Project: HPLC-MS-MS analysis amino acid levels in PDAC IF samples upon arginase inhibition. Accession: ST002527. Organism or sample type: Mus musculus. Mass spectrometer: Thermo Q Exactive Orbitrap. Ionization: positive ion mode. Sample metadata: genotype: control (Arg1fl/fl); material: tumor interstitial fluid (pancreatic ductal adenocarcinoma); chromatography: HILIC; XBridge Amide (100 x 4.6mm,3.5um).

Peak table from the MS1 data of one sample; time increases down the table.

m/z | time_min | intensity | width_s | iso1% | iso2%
221.1619 | 6.84 | 7.6e4 | 8 | - | -
137.0638 | 6.84 | 7.6e4 | 15 | - | -
160.0250 | 6.84 | 7.5e4 | 7 | - | -
243.9438 | 6.84 | 6.6e4 | 10 | - | -
114.0694 | 6.84 | 6.4e4 | 15 | - | -
214.9553 | 6.84 | 6.2e4 | 6 | - | -
83.0629 | 6.84 | 5.1e4 | 21 | - | -
276.0399 | 6.84 | 4.7e4 | 7 | - | -
344.9824 | 6.84 | 4.7e4 | 9 | - | -
323.1611 | 6.84 | 4.4e4 | 10 | - | -
137.7970 | 6.84 | 3.4e4 | 10 | - | -
136.3007 | 6.84 | 3.2e4 | 10 | - | -
168.1229 | 6.84 | 3.0e4 | 37 | - | -
98.9749 | 6.84 | 2.9e4 | 17 | - | -
242.2109 | 6.84 | 2.9e4 | 10 | - | -
302.9437 | 6.84 | 2.8e4 | 7 | - | -
135.0027 | 6.84 | 2.8e4 | 10 | - | -
143.1177 | 6.84 | 2.6e4 | 41 | - | -
154.0721 | 6.87 | 5.5e5 | 10 | 6 | -
311.0395 | 6.87 | 3.7e5 | 8 | 11 | -
173.1166 | 6.87 | 1.3e5 | 7 | - | -
467.1885 | 6.87 | 1.2e5 | 6 | - | -
180.0417 | 6.87 | 9.6e4 | 7 | - | -
177.0745 | 6.87 | 9.4e4 | 7 | - | -
164.0680 | 6.87 | 6.1e4 | 6 | - | -
288.0599 | 6.87 | 6.0e4 | 6 | - | -
246.7838 | 6.87 | 5.3e4 | 35 | - | -
145.1335 | 6.87 | 3.7e4 | 10 | - | -
101.0709 | 6.89 | 5.0e5 | 26 | - | -
114.8926 | 6.89 | 4.9e5 | 38 | - | -
121.0395 | 6.89 | 3.7e5 | 11 | - | -
98.9186 | 6.89 | 2.8e5 | 19 | - | -
295.0656 | 6.89 | 2.5e5 | 7 | - | -
115.0631 | 6.89 | 2.2e5 | 9 | - | -
213.1957 | 6.89 | 2.0e5 | 9 | - | -
206.0771 | 6.89 | 1.7e5 | 17 | - | -
178.0720 | 6.89 | 1.6e5 | 10 | - | -
146.1172 | 6.89 | 1.1e5 | 13 | - | -
300.1660 | 6.89 | 9.3e4 | 6 | - | -
116.8907 | 6.89 | 7.1e4 | 40 | - | -
213.9341 | 6.89 | 7.0e4 | 7 | - | -
165.1133 | 6.89 | 6.7e4 | 16 | - | -
170.8541 | 6.89 | 6.7e4 | 28 | - | -
178.1225 | 6.89 | 5.3e4 | 7 | - | -
172.8515 | 6.89 | 4.9e4 | 38 | - | -
197.9603 | 6.89 | 4.2e4 | 15 | - | -
137.9481 | 6.89 | 3.8e4 | 20 | - | -
228.8126 | 6.89 | 3.6e4 | 7 | - | -
201.0262 | 6.89 | 3.4e4 | 17 | - | -
154.8803 | 6.89 | 3.4e4 | 13 | - | -
148.1329 | 6.89 | 3.3e4 | 19 | - | -
230.8098 | 6.89 | 3.1e4 | 23 | - | -
180.0322 | 6.89 | 2.8e4 | 10 | - | -
61.0479 | 6.89 | 2.8e4 | 10 | - | -
132.1212 | 6.89 | 2.4e4 | 35 | - | -
138.1277 | 6.89 | 2.4e4 | 20 | - | -
345.2488 | 6.91 | 6.3e5 | 6 | - | -
192.1592 | 6.91 | 5.4e5 | 12 | 11 | -
199.1802 | 6.91 | 4.6e5 | 9 | 13 | -
155.0869 | 6.91 | 3.3e5 | 6 | - | -
126.0661 | 6.91 | 2.8e5 | 7 | - | -
129.1021 | 6.91 | 2.6e5 | 50 | - | -
111.0916 | 6.91 | 2.1e5 | 31 | - | -
242.1131 | 6.91 | 1.9e5 | 6 | - | -
266.1382 | 6.91 | 1.7e5 | 6 | - | -
407.1878 | 6.91 | 1.7e5 | 6 | - | -
274.1644 | 6.91 | 1.4e5 | 6 | - | -
196.0958 | 6.91 | 1.3e5 | 6 | - | -
446.2588 | 6.91 | 1.3e5 | 6 | - | -
239.2113 | 6.91 | 1.2e5 | 7 | - | -
86.0712 | 6.91 | 1.0e5 | 10 | - | -
290.1594 | 6.91 | 9.2e4 | 6 | - | -
300.1799 | 6.91 | 9.2e4 | 4 | - | -
287.1959 | 6.91 | 8.6e4 | 6 | - | -
451.2138 | 6.91 | 8.5e4 | 7 | - | -
261.1307 | 6.91 | 8.1e4 | 11 | - | -
98.0963 | 6.91 | 6.9e4 | 7 | - | -
185.0210 | 6.91 | 6.6e4 | 22 | - | -
73.0760 | 6.91 | 5.2e4 | 39 | - | -
257.2218 | 6.91 | 5.1e4 | 4 | - | -
271.0920 | 6.91 | 4.5e4 | 6 | - | -
230.1746 | 6.91 | 4.5e4 | 7 | - | -
110.0600 | 6.91 | 4.3e4 | 80 | - | -
162.1121 | 6.91 | 4.3e4 | 6 | - | -
123.0844 | 6.91 | 4.0e4 | 58 | - | -
300.2011 | 6.91 | 3.6e4 | 24 | - | -
388.2530 | 6.91 | 3.5e4 | 7 | - | -
119.0352 | 6.91 | 3.4e4 | 9 | - | -
207.1237 | 6.91 | 3.4e4 | 10 | - | -
123.0915 | 6.91 | 3.4e4 | 49 | - | -
305.1564 | 6.91 | 3.4e4 | 19 | - | -
134.1173 | 6.91 | 3.2e4 | 15 | - | -
187.0961 | 6.91 | 2.6e4 | 17 | - | -
100.1120 | 6.94 | 6.1e5 | 9 | - | -
240.1015 | 6.94 | 5.6e5 | 7 | 16 | -
166.0721 | 6.94 | 5.2e5 | 7 | - | -
402.2325 | 6.94 | 2.0e5 | 6 | - | -
210.1333 | 6.94 | 1.3e5 | 9 | - | -
182.0479 | 6.94 | 1.0e5 | 10 | - | -
298.1139 | 6.94 | 1.0e5 | 9 | - | -
